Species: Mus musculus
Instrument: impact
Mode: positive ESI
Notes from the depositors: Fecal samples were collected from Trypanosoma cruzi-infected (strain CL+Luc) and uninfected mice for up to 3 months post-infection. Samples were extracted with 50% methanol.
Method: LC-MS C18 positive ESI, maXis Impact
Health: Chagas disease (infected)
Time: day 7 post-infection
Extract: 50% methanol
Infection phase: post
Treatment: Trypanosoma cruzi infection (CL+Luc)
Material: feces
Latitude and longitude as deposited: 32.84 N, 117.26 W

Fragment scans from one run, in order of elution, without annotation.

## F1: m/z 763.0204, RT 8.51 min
87.0494 (207), 99.0849 (255), 103.0445 (306), 108.0907 (273), 115.0788 (173), 117.0956 (999), 157.1070 (335), 157.1269 (388), 163.1007 (199), 175.1373 (904), 186.1279 (390), 215.1468 (157), 233.1790 (574), 291.2209 (164), 313.2004 (186), 347.1664 (212), 389.2493 (356), 405.2126 (250), 447.2933 (267), 463.2534 (185), 505.3377 (197), 521.2929 (362), 563.3794 (230), 579.3405 (373), 637.3784 (292), 695.4208 (362), 753.4594 (392), 759.5197 (387)

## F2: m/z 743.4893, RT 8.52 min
87.0499 (18), 99.0858 (29), 103.0442 (22), 117.0956 (71), 133.0913 (14), 157.1085 (41), 157.1279 (31), 172.0935 (17), 175.1370 (61), 186.1286 (37), 205.1113 (14), 233.1786 (42), 313.2014 (21), 331.2091 (22), 361.1901 (18), 371.2452 (16), 389.2546 (33), 419.2245 (30), 447.2941 (40), 477.2682 (25), 505.3356 (23), 535.3155 (27), 563.3790 (19), 593.3492 (26), 651.3922 (28), 709.4340 (29), 710.4365 (14), 743.4867 (999)

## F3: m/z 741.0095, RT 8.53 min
87.0496 (218), 99.0859 (303), 103.0443 (306), 115.0812 (339), 117.0958 (999), 157.1073 (362), 157.1263 (319), 175.1372 (980), 186.1291 (288), 205.1119 (257), 215.1491 (169), 233.1803 (699), 291.2182 (239), 313.2041 (318), 331.2110 (221), 361.1861 (296), 389.2533 (399), 419.2282 (360), 438.2924 (193), 447.2943 (401), 477.2680 (330), 505.3340 (203), 535.3080 (243), 563.3806 (194), 593.3521 (371), 651.3908 (319), 709.4371 (373), 737.4934 (356)

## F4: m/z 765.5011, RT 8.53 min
87.0499 (27), 99.0854 (26), 103.0448 (15), 115.0810 (19), 117.0958 (84), 157.1084 (39), 157.1269 (24), 175.1371 (74), 186.1286 (39), 215.1490 (20), 233.1779 (41), 313.2050 (15), 331.2114 (22), 347.1655 (16), 389.2536 (43), 405.2097 (22), 447.2941 (35), 463.2554 (26), 505.3377 (23), 521.2932 (25), 579.3397 (31), 580.3380 (19), 637.3763 (38), 695.4228 (44), 696.4202 (16), 753.4614 (40), 754.4677 (20), 765.4995 (999)

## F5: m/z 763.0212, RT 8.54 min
87.0500 (166), 99.0869 (169), 103.0439 (326), 108.0909 (160), 115.0789 (301), 117.0960 (999), 157.1083 (350), 157.1257 (423), 175.1377 (716), 186.1274 (292), 191.0961 (185), 215.1500 (182), 233.1774 (443), 331.2108 (163), 347.1690 (164), 389.2553 (365), 405.2102 (250), 447.2964 (277), 505.3350 (199), 521.2936 (226), 579.3402 (207), 637.3784 (225), 695.4191 (375), 753.4604 (251), 754.4583 (168), 759.0052 (210), 759.5141 (696), 760.0126 (397)

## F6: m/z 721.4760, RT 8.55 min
81.0370 (11), 87.0503 (16), 99.0853 (31), 103.0444 (39), 115.0798 (15), 117.0956 (66), 157.1085 (21), 157.1276 (22), 161.0847 (16), 175.1372 (61), 186.1283 (24), 233.1786 (27), 313.2003 (18), 371.2419 (18), 375.1995 (19), 389.2530 (31), 433.2419 (33), 447.2968 (32), 491.2845 (26), 505.3347 (18), 549.3246 (33), 550.3352 (12), 607.3620 (23), 665.4059 (34), 666.4111 (13), 692.4666 (12), 692.9728 (13), 721.4745 (999)

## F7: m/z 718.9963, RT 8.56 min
87.0487 (184), 99.0855 (202), 103.0434 (422), 108.0903 (164), 115.0807 (255), 117.0958 (999), 157.1072 (388), 157.1269 (402), 161.0841 (174), 175.1369 (681), 179.1027 (153), 186.1279 (305), 215.1485 (195), 233.1776 (606), 313.2024 (233), 331.2069 (233), 375.2037 (339), 389.2506 (401), 433.2415 (390), 447.2933 (269), 487.3242 (170), 491.2831 (237), 505.3367 (295), 549.3304 (297), 607.3677 (335), 665.4108 (404), 692.9684 (151), 715.4850 (152)

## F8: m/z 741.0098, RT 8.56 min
99.0856 (269), 103.0442 (321), 108.0904 (241), 115.0813 (322), 117.0960 (999), 157.1068 (275), 157.1271 (313), 175.1366 (958), 186.1310 (430), 233.1794 (535), 255.1598 (215), 313.2029 (352), 361.1851 (340), 371.2427 (218), 389.2545 (546), 419.2274 (249), 447.2982 (412), 477.2678 (279), 505.3392 (356), 535.3103 (274), 563.3752 (289), 593.3522 (448), 621.4221 (235), 651.3934 (268), 709.4459 (276), 737.5035 (783), 738.0009 (395), 738.4963 (272)

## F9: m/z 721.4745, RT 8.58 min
87.0499 (14), 99.0860 (14), 103.0445 (20), 115.0816 (12), 117.0957 (58), 157.1085 (22), 157.1260 (15), 161.0848 (13), 175.1379 (55), 179.1033 (14), 186.1272 (33), 215.1511 (17), 233.1774 (26), 313.2026 (20), 331.2128 (23), 375.2041 (26), 389.2527 (34), 433.2430 (27), 447.2932 (20), 491.2845 (33), 505.3355 (14), 549.3284 (16), 563.3787 (18), 607.3701 (25), 621.4286 (12), 665.4048 (29), 692.9783 (16), 721.4746 (999)

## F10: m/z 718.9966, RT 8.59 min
81.0369 (161), 87.0494 (215), 99.0845 (213), 103.0450 (207), 115.0780 (317), 117.0964 (999), 133.0905 (241), 157.1109 (265), 161.0856 (317), 175.1368 (783), 186.1286 (265), 233.1812 (484), 255.1554 (186), 291.2184 (186), 371.2359 (181), 375.2004 (284), 389.2519 (375), 433.2418 (417), 447.2938 (342), 491.2848 (257), 505.3370 (329), 549.3269 (329), 607.3705 (302), 665.4103 (304), 692.4753 (242), 692.9724 (165), 715.4838 (385), 716.0012 (227)

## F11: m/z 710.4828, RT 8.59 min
81.0349 (189), 87.0491 (381), 99.0860 (360), 103.0439 (340), 115.0817 (258), 117.0969 (874), 133.0913 (502), 144.0828 (186), 157.1257 (399), 161.0854 (202), 175.1382 (795), 177.1165 (272), 233.1782 (408), 375.2043 (311), 389.2579 (287), 433.2446 (353), 491.2863 (445), 549.3270 (350), 550.3306 (195), 607.3619 (341), 608.3673 (191), 654.4310 (275), 665.4077 (482), 667.4208 (180), 707.4749 (999), 707.9658 (438), 708.4538 (396), 708.9728 (194)

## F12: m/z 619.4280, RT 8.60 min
81.0385 (243), 87.0504 (490), 108.0916 (239), 115.0794 (358), 117.0958 (999), 133.0909 (452), 157.1111 (316), 166.0928 (198), 175.1364 (642), 233.1792 (278), 313.2045 (303), 331.2104 (333), 339.1888 (210), 389.2520 (478), 426.2539 (187), 429.2890 (262), 447.2945 (916), 455.2737 (393), 481.2581 (226), 484.2942 (264), 487.3243 (179), 505.3412 (430), 513.3135 (218), 539.3027 (300), 542.3334 (251), 563.3785 (402), 571.3639 (237), 597.3416 (245)

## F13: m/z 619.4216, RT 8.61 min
87.0507 (276), 89.0664 (164), 97.0703 (159), 99.0843 (313), 117.0961 (999), 133.0904 (475), 157.1281 (290), 175.1362 (535), 177.1175 (342), 186.1266 (187), 233.1790 (214), 255.1583 (177), 313.2003 (321), 331.2120 (238), 371.2438 (238), 389.2536 (673), 390.2570 (156), 426.7554 (184), 447.2966 (735), 481.2653 (254), 484.2987 (254), 505.3358 (430), 513.3086 (171), 539.3033 (314), 563.3813 (252), 571.3592 (165), 597.3427 (359), 616.3922 (211)

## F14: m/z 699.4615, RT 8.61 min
87.0494 (21), 89.0664 (18), 115.0812 (14), 117.0602 (16), 117.0963 (68), 144.0829 (22), 157.1067 (21), 157.1261 (20), 175.1376 (62), 177.1172 (17), 186.1290 (23), 233.1759 (38), 331.2100 (14), 371.2442 (16), 389.2204 (21), 389.2487 (29), 429.2820 (16), 447.2615 (21), 447.2915 (27), 505.3066 (23), 563.3710 (27), 621.3849 (33), 622.3876 (19), 639.4204 (23), 670.4623 (17), 679.4371 (33), 697.4241 (18), 699.4607 (999)

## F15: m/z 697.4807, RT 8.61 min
87.0502 (442), 89.0648 (212), 99.0850 (273), 115.0807 (246), 117.0609 (273), 117.0962 (855), 133.0893 (278), 157.1095 (155), 157.1263 (321), 175.0970 (229), 175.1375 (999), 177.1163 (280), 233.1803 (358), 291.2211 (150), 313.2062 (250), 389.2187 (328), 389.2507 (399), 447.2603 (294), 447.2923 (294), 505.2975 (270), 505.3386 (279), 563.3510 (299), 621.3860 (298), 639.7676 (145), 655.3870 (136), 670.4621 (334), 670.9628 (192), 679.4278 (302)

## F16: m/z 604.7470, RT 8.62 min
87.0498 (329), 115.0806 (302), 117.0961 (999), 133.0906 (429), 144.0788 (269), 157.1273 (360), 175.1366 (561), 177.1194 (204), 233.1801 (207), 331.2048 (293), 369.3550 (595), 371.2455 (358), 385.3462 (220), 389.2533 (746), 429.2897 (225), 437.2376 (460), 447.2970 (864), 462.2850 (252), 487.3307 (281), 491.3080 (209), 495.2806 (573), 505.3328 (595), 549.3489 (373), 553.3238 (311), 563.3793 (401), 578.3536 (216)

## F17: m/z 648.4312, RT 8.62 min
89.0651 (33), 115.0795 (41), 117.0972 (121), 131.0746 (38), 133.0909 (31), 175.1384 (113), 176.1408 (30), 186.1289 (34), 313.1998 (67), 389.2509 (72), 403.2307 (54), 447.2943 (93), 461.2715 (50), 505.3412 (59), 563.3777 (54), 590.7257 (29), 591.0624 (35), 612.4165 (309), 612.9205 (199), 613.4216 (66), 621.4182 (36), 644.7466 (43), 645.0812 (210), 645.4176 (244), 645.7574 (90), 646.0795 (38), 646.4826 (32), 648.4268 (999)

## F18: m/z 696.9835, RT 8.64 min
99.0868 (173), 108.0919 (246), 115.0810 (415), 117.0590 (198), 117.0956 (999), 133.0914 (192), 157.1060 (286), 157.1277 (342), 175.1369 (739), 186.1271 (480), 233.1803 (361), 313.1999 (319), 331.1785 (195), 331.2136 (294), 389.2138 (583), 389.2516 (418), 447.2544 (414), 447.2907 (411), 448.2621 (195), 505.2977 (342), 505.3346 (307), 563.3661 (271), 621.3828 (447), 670.4571 (283), 670.9504 (259), 679.4307 (525), 693.4681 (277), 694.4688 (191)

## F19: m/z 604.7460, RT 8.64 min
89.0646 (370), 99.0853 (417), 115.0797 (461), 117.0957 (999), 133.0905 (414), 166.0962 (196), 175.1366 (721), 177.1190 (283), 210.1225 (256), 233.1777 (377), 255.1588 (230), 313.2012 (576), 331.2144 (558), 371.2460 (384), 389.2531 (796), 404.2434 (431), 437.2364 (516), 447.2966 (848), 448.2979 (253), 462.2809 (277), 491.3070 (244), 495.2789 (389), 505.3382 (640), 549.3472 (241), 553.3212 (244), 563.3789 (493)

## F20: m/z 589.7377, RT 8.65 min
87.0502 (500), 89.0649 (314), 99.0874 (290), 115.0822 (220), 117.0947 (877), 133.0914 (378), 157.1284 (359), 175.1363 (999), 177.1187 (336), 233.1777 (375), 313.2008 (342), 331.2117 (422), 353.2061 (238), 371.2443 (323), 389.2536 (800), 393.2131 (579), 411.2599 (263), 445.2780 (260), 447.2928 (729), 448.2945 (259), 451.2500 (252), 498.3136 (276), 505.3294 (537), 509.2917 (320), 563.3726 (497), 567.3315 (428), 587.4352 (220), 587.5408 (301)

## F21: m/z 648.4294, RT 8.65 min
87.0475 (48), 89.0648 (47), 99.0837 (37), 108.0906 (32), 117.0971 (129), 133.0918 (98), 175.1362 (70), 233.1732 (66), 389.2455 (39), 391.2252 (32), 447.2903 (92), 461.2751 (49), 504.3297 (32), 505.3272 (100), 551.3423 (32), 563.3603 (35), 591.3922 (32), 612.4212 (193), 612.9189 (141), 613.4211 (87), 635.3870 (36), 644.7440 (209), 645.0830 (432), 645.4150 (306), 645.7490 (189), 646.0811 (139), 646.4100 (42), 648.4275 (999)

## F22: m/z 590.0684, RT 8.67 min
87.0504 (241), 99.0855 (258), 115.0811 (264), 117.0949 (991), 133.0903 (283), 175.1370 (409), 177.1157 (289), 233.1801 (342), 255.1613 (214), 313.2010 (569), 331.2120 (426), 387.2357 (261), 389.2530 (822), 390.2542 (267), 393.2135 (514), 429.2780 (297), 440.2710 (458), 447.2929 (999), 448.3018 (277), 451.2546 (264), 469.2904 (525), 505.3353 (544), 509.2945 (365), 527.3339 (347), 563.3784 (502), 567.3351 (479), 568.3415 (219), 587.5510 (351)

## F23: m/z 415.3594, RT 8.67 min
123.0847 (40), 151.0798 (999), 152.0834 (133), 177.0959 (57), 191.1114 (192), 205.1274 (60)

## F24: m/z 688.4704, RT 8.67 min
87.0502 (209), 99.0856 (513), 108.0914 (268), 115.0805 (392), 117.0597 (481), 117.0956 (872), 157.1257 (337), 175.1365 (512), 177.1160 (215), 233.1788 (510), 313.2054 (262), 389.2175 (489), 389.2505 (283), 447.2554 (370), 447.2946 (325), 505.2995 (360), 563.3420 (419), 621.3865 (293), 629.4221 (419), 629.7555 (221), 669.4256 (241), 669.7688 (203), 679.4298 (473), 684.7803 (999), 685.1181 (696), 685.4531 (864), 685.9457 (205), 686.4667 (203)

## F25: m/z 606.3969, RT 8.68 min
87.0518 (45), 89.0653 (45), 115.0782 (52), 117.0961 (120), 175.1353 (99), 233.1786 (62), 313.2015 (67), 331.2113 (86), 371.2433 (70), 389.2539 (154), 390.2538 (50), 404.2410 (64), 404.7397 (45), 437.2391 (62), 447.2523 (43), 447.2942 (153), 491.3061 (69), 495.2805 (78), 503.3184 (51), 505.3297 (111), 520.3206 (67), 549.3474 (68), 551.3643 (41), 553.3157 (91), 563.3740 (96), 603.4005 (113), 604.3766 (69), 606.3986 (999)

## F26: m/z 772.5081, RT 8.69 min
87.0501 (16), 99.0863 (27), 103.0441 (27), 108.0902 (17), 115.0806 (17), 117.0963 (70), 157.1074 (39), 157.1260 (23), 175.1375 (65), 186.1283 (35), 215.1496 (17), 233.1782 (42), 313.2005 (18), 331.2116 (18), 361.1850 (19), 371.2380 (16), 389.2552 (29), 419.2307 (27), 447.2951 (37), 477.2713 (20), 505.3355 (27), 535.3105 (29), 563.3765 (21), 593.3515 (31), 651.3904 (33), 709.4356 (28), 767.4774 (37), 772.5071 (999)

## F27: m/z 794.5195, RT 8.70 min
99.0857 (27), 103.0440 (26), 115.0805 (24), 117.0959 (91), 157.1086 (30), 157.1265 (18), 163.1028 (17), 165.0867 (18), 175.1365 (66), 186.1273 (34), 215.1472 (19), 233.1779 (36), 313.2020 (19), 331.2097 (27), 389.2500 (34), 405.2114 (24), 447.2948 (40), 505.3349 (18), 521.2941 (28), 563.3771 (26), 579.3348 (29), 621.4140 (17), 637.3746 (32), 695.4197 (34), 753.4615 (42), 754.4669 (18), 791.5101 (18), 794.5203 (999)

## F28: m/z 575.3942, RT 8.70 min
99.0849 (218), 115.0788 (166), 117.0974 (667), 133.0903 (171), 157.1098 (218), 157.1252 (226), 175.1351 (236), 233.1791 (248), 255.1561 (153), 273.1716 (158), 313.2002 (502), 331.2093 (293), 349.1883 (275), 371.2491 (261), 389.2545 (867), 407.2300 (333), 418.2540 (187), 429.2873 (197), 445.2791 (160), 447.2945 (999), 465.2726 (148), 476.3047 (241), 503.3200 (164), 505.3383 (534), 505.8222 (210), 523.2986 (173), 563.3723 (241), 573.4036 (182)

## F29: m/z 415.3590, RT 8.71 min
123.0861 (50), 151.0800 (999), 152.0831 (104), 177.0958 (86), 191.1086 (177), 192.1160 (46)

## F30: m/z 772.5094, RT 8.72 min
81.0371 (15), 99.0863 (19), 103.0439 (21), 115.0808 (17), 117.0954 (66), 147.0697 (18), 157.1083 (27), 157.1269 (30), 175.1370 (54), 186.1281 (31), 233.1785 (28), 313.1997 (20), 331.2132 (16), 361.1842 (25), 389.2523 (39), 419.2258 (27), 447.2934 (35), 448.2957 (16), 477.2689 (25), 505.3385 (26), 535.3120 (22), 563.3741 (21), 593.3514 (38), 621.4167 (20), 651.3951 (32), 709.4332 (23), 767.4778 (41), 772.5074 (999)

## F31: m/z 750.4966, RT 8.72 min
99.0849 (23), 103.0443 (43), 115.0801 (19), 117.0952 (71), 157.1073 (22), 157.1260 (32), 161.0845 (19), 175.1381 (65), 186.1275 (36), 215.1494 (17), 233.1770 (33), 331.2119 (21), 375.2005 (17), 389.2559 (50), 433.2493 (27), 447.2935 (48), 491.2827 (37), 505.3342 (25), 549.3267 (36), 563.3798 (21), 607.3689 (25), 665.4067 (36), 723.4450 (32), 747.4883 (85), 747.8197 (95), 748.1529 (64), 748.4896 (40), 750.4939 (999)

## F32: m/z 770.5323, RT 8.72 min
87.0496 (168), 99.0865 (293), 103.0439 (311), 115.0801 (269), 117.0963 (980), 147.0679 (287), 157.1082 (345), 157.1263 (406), 175.1375 (999), 215.1504 (215), 233.1760 (418), 255.1611 (150), 313.2016 (220), 331.2171 (175), 361.1855 (244), 389.2534 (485), 419.2277 (250), 447.2920 (519), 477.2687 (340), 505.3390 (353), 535.3127 (356), 563.3708 (198), 593.3488 (371), 621.4179 (162), 651.3936 (347), 709.4326 (414), 767.4744 (325), 768.4811 (267)

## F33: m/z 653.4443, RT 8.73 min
87.0501 (287), 89.0638 (651), 99.0854 (426), 115.0813 (519), 117.0952 (999), 133.0916 (296), 157.1260 (504), 175.1375 (799), 177.1149 (299), 233.1790 (397), 331.2107 (348), 371.2441 (214), 377.2173 (209), 388.2464 (243), 389.2531 (361), 393.2102 (245), 447.2911 (705), 505.3431 (326), 525.2902 (399), 549.3516 (232), 563.3832 (332), 593.3817 (214), 595.3963 (377), 595.7306 (640), 621.4238 (444), 622.4157 (210), 641.3736 (511), 650.4189 (490)

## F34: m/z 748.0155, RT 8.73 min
99.0863 (327), 103.0445 (267), 108.0908 (219), 115.0807 (212), 117.0953 (779), 157.1261 (380), 161.0849 (240), 175.1375 (802), 186.1290 (375), 215.1478 (190), 233.1770 (400), 313.2044 (249), 331.2100 (162), 375.2015 (174), 389.2526 (286), 433.2429 (212), 447.2903 (310), 491.2808 (255), 505.3336 (328), 549.3271 (273), 563.3785 (165), 607.3665 (280), 665.4052 (277), 723.4459 (340), 744.8436 (537), 745.1830 (999), 745.5175 (713), 745.8502 (363)

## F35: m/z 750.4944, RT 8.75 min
99.0866 (15), 103.0443 (20), 115.0808 (18), 117.0970 (47), 157.1067 (23), 157.1257 (27), 175.1374 (49), 186.1281 (37), 215.1493 (19), 233.1782 (32), 313.2020 (31), 375.2023 (24), 389.2528 (44), 390.2536 (15), 433.2418 (36), 447.2959 (43), 491.2874 (30), 505.3336 (22), 549.3253 (27), 563.3749 (16), 607.3651 (28), 665.4077 (35), 723.4533 (36), 747.4857 (83), 747.8191 (107), 748.1576 (60), 748.4908 (35), 750.4936 (999)

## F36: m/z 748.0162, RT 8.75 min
99.0855 (302), 103.0441 (370), 115.0800 (276), 117.0962 (999), 133.0910 (220), 157.1086 (327), 157.1261 (532), 161.0857 (286), 175.1373 (774), 177.1161 (213), 186.1275 (340), 215.1502 (253), 233.1776 (369), 331.2090 (252), 389.2536 (513), 433.2416 (537), 447.2934 (310), 491.2816 (422), 505.3366 (315), 549.3254 (323), 607.3642 (502), 665.4065 (416), 723.4477 (277), 744.5040 (249), 744.8452 (981), 745.1785 (924), 745.5134 (892), 745.8540 (349)

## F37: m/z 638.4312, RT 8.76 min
87.0507 (276), 89.0647 (241), 115.0812 (381), 117.0957 (999), 133.0900 (536), 157.1193 (207), 166.0927 (245), 175.1361 (508), 177.1155 (278), 186.1275 (172), 233.1773 (188), 313.2035 (232), 331.2098 (337), 389.2509 (524), 390.2536 (215), 391.2333 (214), 433.2756 (277), 447.2914 (621), 491.3239 (169), 505.3354 (377), 513.3132 (290), 521.3257 (168), 563.3785 (238), 597.3455 (298), 611.3540 (169), 621.4187 (224), 635.4062 (193), 636.4095 (181)

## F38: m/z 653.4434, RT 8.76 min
89.0648 (240), 99.0852 (290), 108.0909 (243), 115.0794 (328), 117.0964 (999), 133.0925 (261), 157.1258 (433), 166.0947 (223), 175.1373 (702), 177.1163 (424), 233.1779 (374), 313.1991 (227), 331.2151 (164), 371.2392 (185), 389.2517 (502), 390.2533 (166), 447.2939 (472), 477.2874 (214), 505.3335 (442), 525.2878 (326), 563.3727 (389), 583.3317 (228), 593.3856 (189), 621.4227 (248), 641.3707 (435), 650.0853 (176), 650.4207 (218), 651.4033 (263)

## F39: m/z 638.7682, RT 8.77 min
81.0381 (210), 87.0491 (334), 89.0654 (347), 99.0860 (521), 115.0805 (449), 117.0963 (999), 133.0914 (698), 144.0834 (294), 157.1263 (346), 166.0961 (219), 175.1384 (550), 186.1285 (224), 233.1778 (439), 313.2045 (383), 331.2131 (369), 389.2545 (813), 447.2964 (673), 455.2737 (223), 481.2608 (364), 484.3036 (237), 505.3369 (579), 506.3361 (286), 539.3047 (265), 563.3831 (379), 571.3593 (348), 597.3468 (411), 600.3806 (256), 621.4167 (418)

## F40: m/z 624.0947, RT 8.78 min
87.0499 (212), 89.0651 (194), 99.0872 (275), 115.0810 (265), 117.0961 (586), 133.0905 (440), 157.1261 (230), 175.1369 (349), 177.1176 (167), 233.1771 (286), 313.1994 (151), 331.2094 (304), 371.2475 (221), 375.2236 (206), 389.2550 (564), 433.2721 (210), 437.2300 (189), 447.2933 (594), 448.3032 (146), 495.2780 (185), 505.3367 (367), 506.3448 (179), 520.3264 (176), 563.3773 (186), 607.3957 (187), 611.3632 (186), 621.4163 (332), 622.0290 (999)

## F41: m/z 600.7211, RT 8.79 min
99.0870 (41), 103.0436 (67), 115.0801 (63), 117.0965 (144), 133.0910 (46), 157.1252 (58), 175.1367 (71), 177.1161 (61), 233.1772 (54), 313.1994 (42), 331.2152 (77), 363.1617 (67), 371.2466 (44), 389.2548 (156), 396.2314 (61), 421.2048 (55), 425.2495 (38), 447.2942 (166), 454.7693 (52), 479.2459 (40), 483.2794 (51), 505.3373 (101), 537.2845 (65), 541.3323 (44), 563.3792 (87), 595.3381 (53), 597.3995 (64), 600.7177 (999)

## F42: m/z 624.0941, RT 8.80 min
87.0504 (232), 89.0649 (270), 115.0797 (326), 117.0967 (999), 133.0917 (577), 157.1247 (322), 175.1374 (623), 177.1169 (235), 233.1795 (489), 313.1985 (334), 331.2131 (331), 371.2395 (392), 375.2339 (214), 389.2513 (668), 433.2658 (240), 437.2409 (304), 447.2967 (976), 448.2994 (328), 462.2851 (308), 491.3014 (395), 495.2718 (302), 505.3354 (708), 553.3220 (394), 563.3743 (450), 611.3667 (370), 612.3666 (212), 621.4164 (525), 622.0255 (979)

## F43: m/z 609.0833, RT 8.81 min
89.0657 (292), 99.0850 (267), 103.0437 (201), 115.0805 (392), 117.0952 (788), 133.0911 (397), 157.1275 (246), 175.1369 (510), 177.1166 (385), 233.1773 (249), 313.2038 (432), 331.2115 (317), 363.2024 (206), 371.2429 (307), 389.2526 (893), 393.2115 (436), 407.1901 (249), 433.2800 (296), 447.2935 (999), 451.2549 (249), 505.3357 (451), 549.3643 (202), 563.3791 (358), 567.3350 (349), 581.3120 (206), 606.0594 (278), 606.3933 (240), 607.3899 (229)

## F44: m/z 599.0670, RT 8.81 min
87.0505 (44), 89.0660 (52), 115.0806 (44), 117.0961 (183), 157.1106 (46), 157.1273 (51), 175.1373 (157), 233.1781 (98), 313.2016 (111), 331.2130 (45), 363.1619 (54), 389.2542 (130), 421.2061 (59), 447.2917 (92), 505.3335 (117), 512.3126 (42), 537.2897 (74), 563.3766 (71), 567.3351 (41), 595.3349 (54), 596.0569 (873), 596.3229 (47), 596.3923 (999), 596.7311 (569), 597.0624 (254), 597.4012 (131)

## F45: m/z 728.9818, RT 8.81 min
87.0508 (18), 99.0860 (24), 115.0800 (27), 117.0599 (38), 117.0947 (100), 157.1093 (27), 157.1250 (25), 175.1378 (62), 186.1279 (32), 233.1778 (45), 255.1574 (17), 313.2011 (26), 331.2101 (23), 389.2188 (44), 389.2518 (41), 447.2623 (44), 447.2904 (57), 448.2594 (18), 505.3063 (48), 563.3422 (28), 621.3843 (37), 679.4357 (30), 680.4376 (16), 699.4781 (33), 699.9773 (15), 703.4590 (16), 727.4707 (18), 728.9848 (999)

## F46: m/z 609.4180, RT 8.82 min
87.0505 (214), 89.0656 (385), 99.0870 (215), 117.0955 (999), 133.0911 (509), 157.1261 (355), 175.1368 (694), 177.1167 (303), 233.1772 (224), 313.2013 (302), 331.2132 (262), 371.2397 (243), 389.2537 (956), 390.2563 (217), 393.2092 (499), 394.2122 (196), 411.2530 (280), 437.2379 (232), 447.2947 (796), 448.2968 (240), 451.2564 (274), 505.3359 (733), 506.3412 (230), 509.2987 (238), 563.3763 (522), 564.3777 (229), 567.3408 (372), 606.3870 (288)

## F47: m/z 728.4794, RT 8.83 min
81.0372 (15), 87.0500 (16), 99.0862 (15), 115.0805 (16), 117.0596 (30), 117.0960 (74), 157.1083 (27), 157.1241 (18), 175.1367 (57), 186.1263 (33), 215.1507 (19), 233.1771 (35), 331.2117 (23), 389.2144 (27), 389.2527 (28), 447.2559 (41), 447.2938 (42), 505.3267 (39), 563.3428 (29), 563.3737 (28), 564.3503 (13), 621.3868 (26), 679.4255 (33), 699.4814 (25), 699.9779 (19), 703.7980 (20), 704.1275 (14), 728.4811 (999)

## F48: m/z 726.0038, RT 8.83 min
87.0500 (297), 99.0859 (420), 115.0798 (512), 117.0578 (526), 117.0965 (999), 133.0911 (228), 157.1264 (492), 175.0984 (270), 175.1367 (858), 186.1290 (287), 233.1795 (671), 313.2016 (519), 331.2099 (289), 389.2168 (406), 389.2520 (641), 447.2599 (466), 447.2915 (540), 505.3006 (479), 563.3398 (396), 564.3510 (228), 621.3800 (375), 679.4271 (322), 699.4758 (506), 699.9810 (199), 703.4704 (206), 703.7935 (241), 722.4920 (395), 723.4800 (210)

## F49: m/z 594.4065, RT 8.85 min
89.0660 (328), 115.0786 (228), 117.0963 (999), 133.0906 (480), 144.0817 (221), 175.1359 (598), 177.1157 (395), 233.1758 (313), 255.1612 (236), 310.3137 (234), 313.2004 (283), 331.2089 (295), 349.1856 (440), 360.2175 (257), 371.2433 (279), 389.2530 (961), 407.2301 (304), 418.2559 (317), 447.2932 (873), 448.3031 (234), 465.2681 (277), 505.3336 (817), 506.3308 (257), 523.3091 (448), 563.3710 (639), 581.3504 (335), 591.3806 (256), 592.3864 (390)

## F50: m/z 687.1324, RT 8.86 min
87.0506 (486), 89.0654 (765), 99.0858 (369), 115.0802 (433), 117.0961 (774), 133.0909 (735), 144.0828 (570), 157.1248 (359), 175.1373 (999), 177.1174 (662), 233.1793 (422), 389.2534 (419), 391.2339 (338), 393.2093 (322), 421.2389 (272), 435.2587 (287), 447.2892 (394), 579.3805 (319), 593.3884 (272), 623.3964 (313), 629.4164 (370), 629.7584 (582), 651.4271 (292), 667.4286 (272), 681.4349 (300), 683.4329 (385), 684.4390 (379), 684.7714 (328)

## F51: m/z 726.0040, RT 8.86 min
87.0509 (172), 99.0859 (325), 115.0803 (267), 117.0593 (203), 117.0967 (561), 157.1072 (143), 157.1286 (233), 175.1380 (627), 233.1781 (231), 291.2202 (114), 313.2013 (162), 389.2188 (276), 389.2544 (251), 447.2639 (285), 505.3033 (271), 505.3379 (212), 563.3446 (170), 621.3812 (146), 679.4274 (186), 699.4758 (229), 699.9760 (148), 700.4819 (124), 703.4662 (117), 721.9931 (188), 722.4957 (999), 722.7907 (142), 722.9960 (278), 724.4871 (119)
